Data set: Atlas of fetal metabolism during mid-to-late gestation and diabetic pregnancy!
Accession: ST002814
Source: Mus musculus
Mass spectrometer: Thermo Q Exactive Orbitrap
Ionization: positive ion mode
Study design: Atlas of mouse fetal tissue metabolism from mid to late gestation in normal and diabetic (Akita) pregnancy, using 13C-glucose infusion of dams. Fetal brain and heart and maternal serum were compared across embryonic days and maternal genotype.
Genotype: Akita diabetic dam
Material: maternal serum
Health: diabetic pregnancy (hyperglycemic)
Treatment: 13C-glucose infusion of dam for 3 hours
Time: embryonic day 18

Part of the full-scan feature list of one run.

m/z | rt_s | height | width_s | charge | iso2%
306.0284 | 413 | 4.0e4 | 21 | - | -
244.1171 | 413 | 3.5e4 | 28 | - | -
303.1375 | 416 | 3.3e5 | 15 | 1 | 26
332.0935 | 416 | 3.1e5 | 18 | - | -
239.1226 | 416 | 2.0e5 | 12 | - | -
179.0543 | 416 | 1.9e5 | 12 | - | -
235.0915 | 416 | 1.9e5 | 34 | - | -
429.1694 | 416 | 1.8e5 | 15 | - | -
339.0753 | 416 | 1.6e5 | 15 | - | -
208.0630 | 416 | 1.6e5 | 18 | - | -
234.0960 | 416 | 1.4e5 | 21 | - | -
176.0910 | 416 | 1.4e5 | 21 | - | -
84.0447 | 416 | 1.3e5 | 15 | - | -
446.0513 | 416 | 1.2e5 | 12 | - | -
233.0621 | 416 | 1.1e5 | 18 | - | -
198.1721 | 416 | 1.1e5 | 15 | - | -
336.0515 | 416 | 1.1e5 | 15 | - | -
308.1128 | 416 | 1.1e5 | 18 | - | -
204.0856 | 416 | 9.8e4 | 22 | - | -
392.1196 | 416 | 9.8e4 | 21 | - | -
313.0446 | 416 | 8.4e4 | 27 | - | -
293.0964 | 416 | 8.0e4 | 28 | - | -
309.1159 | 416 | 6.7e4 | 15 | - | -
497.0572 | 416 | 6.5e4 | 15 | - | -
225.0979 | 416 | 6.4e4 | 12 | - | -
367.1329 | 416 | 6.3e4 | 21 | - | -
330.1378 | 416 | 5.8e4 | 31 | - | -
360.1482 | 416 | 5.3e4 | 12 | - | -
660.0598 | 416 | 4.9e4 | 15 | - | -
236.0720 | 416 | 4.8e4 | 86 | - | -
410.1204 | 416 | 4.6e4 | 18 | - | -
193.1329 | 416 | 3.4e4 | 25 | - | -
671.1736 | 416 | 3.2e4 | 21 | - | -
121.0624 | 419 | 2.9e5 | 18 | - | -
188.1022 | 419 | 2.7e5 | 21 | - | -
294.1168 | 419 | 2.1e5 | 18 | - | -
212.1298 | 419 | 1.7e5 | 44 | - | -
300.1368 | 419 | 1.5e5 | 15 | - | -
120.0723 | 419 | 1.4e5 | 15 | - | -
212.1784 | 419 | 1.4e5 | 31 | - | -
161.0913 | 419 | 1.2e5 | 15 | - | -
178.0703 | 419 | 1.1e5 | 18 | - | -
358.1955 | 419 | 1.1e5 | 18 | - | -
218.1491 | 419 | 8.1e4 | 12 | - | -
219.0967 | 419 | 7.2e4 | 37 | - | -
314.1334 | 419 | 6.1e4 | 22 | - | -
235.0794 | 419 | 6.0e4 | 89 | - | -
102.0661 | 419 | 4.5e4 | 15 | - | -
318.1280 | 422 | 3.0e5 | 22 | - | -
324.1481 | 422 | 2.2e5 | 19 | - | -
174.0866 | 422 | 2.1e5 | 22 | - | -
120.0465 | 422 | 1.6e5 | 18 | - | -
221.0534 | 422 | 1.6e5 | 18 | - | -
231.0965 | 422 | 1.4e5 | 27 | - | -
319.1314 | 422 | 1.2e5 | 19 | - | -
222.0566 | 422 | 1.1e5 | 24 | - | -
263.0728 | 422 | 1.1e5 | 22 | - | -
178.0580 | 422 | 1.1e5 | 15 | - | -
427.0485 | 422 | 1.1e5 | 13 | - | -
320.1348 | 422 | 8.8e4 | 12 | - | -
295.1203 | 422 | 7.5e4 | 13 | - | -
189.0862 | 422 | 4.9e4 | 22 | - | -
156.0821 | 425 | 3.8e5 | 16 | - | -
494.1958 | 425 | 2.8e5 | 19 | 1 | -
132.1047 | 425 | 2.0e5 | 9 | - | -
220.0499 | 425 | 1.9e5 | 18 | - | -
488.1754 | 425 | 1.8e5 | 19 | - | -
156.0848 | 425 | 1.5e5 | 12 | - | -
156.1024 | 425 | 1.5e5 | 19 | - | -
490.1817 | 425 | 1.3e5 | 15 | - | -
489.1791 | 425 | 1.2e5 | 22 | - | -
156.0655 | 425 | 1.1e5 | 12 | - | -
132.0238 | 425 | 1.1e5 | 12 | - | -
367.1627 | 425 | 1.1e5 | 12 | - | -
491.1857 | 425 | 9.6e4 | 22 | - | -
219.1330 | 425 | 9.0e4 | 15 | - | -
304.1489 | 425 | 7.4e4 | 27 | - | -
493.1975 | 425 | 7.3e4 | 12 | - | -
321.1379 | 425 | 6.9e4 | 19 | - | -
112.0869 | 425 | 5.8e4 | 55 | - | -
492.1896 | 425 | 5.6e4 | 12 | - | -
156.0955 | 429 | 3.5e5 | 15 | - | -
397.1195 | 429 | 3.0e5 | 19 | 1 | 24
156.1000 | 429 | 2.4e5 | 19 | - | -
391.0991 | 429 | 1.9e5 | 19 | - | -
244.0779 | 429 | 1.8e5 | 22 | - | -
156.0677 | 429 | 1.7e5 | 22 | - | -
250.0981 | 429 | 1.3e5 | 19 | - | -
393.1055 | 429 | 1.2e5 | 22 | - | -
392.1026 | 429 | 1.2e5 | 19 | - | -
394.1092 | 429 | 1.2e5 | 22 | - | -
82.0523 | 429 | 1.1e5 | 16 | - | -
403.1400 | 429 | 9.4e4 | 19 | - | -
500.2158 | 429 | 8.6e4 | 12 | - | -
306.0599 | 429 | 8.3e4 | 16 | - | -
497.2056 | 429 | 7.8e4 | 12 | - | -
395.1129 | 429 | 7.7e4 | 16 | - | -
289.0951 | 429 | 7.2e4 | 18 | - | -
261.1192 | 429 | 6.2e4 | 12 | - | -
390.1032 | 429 | 5.6e4 | 12 | - | -
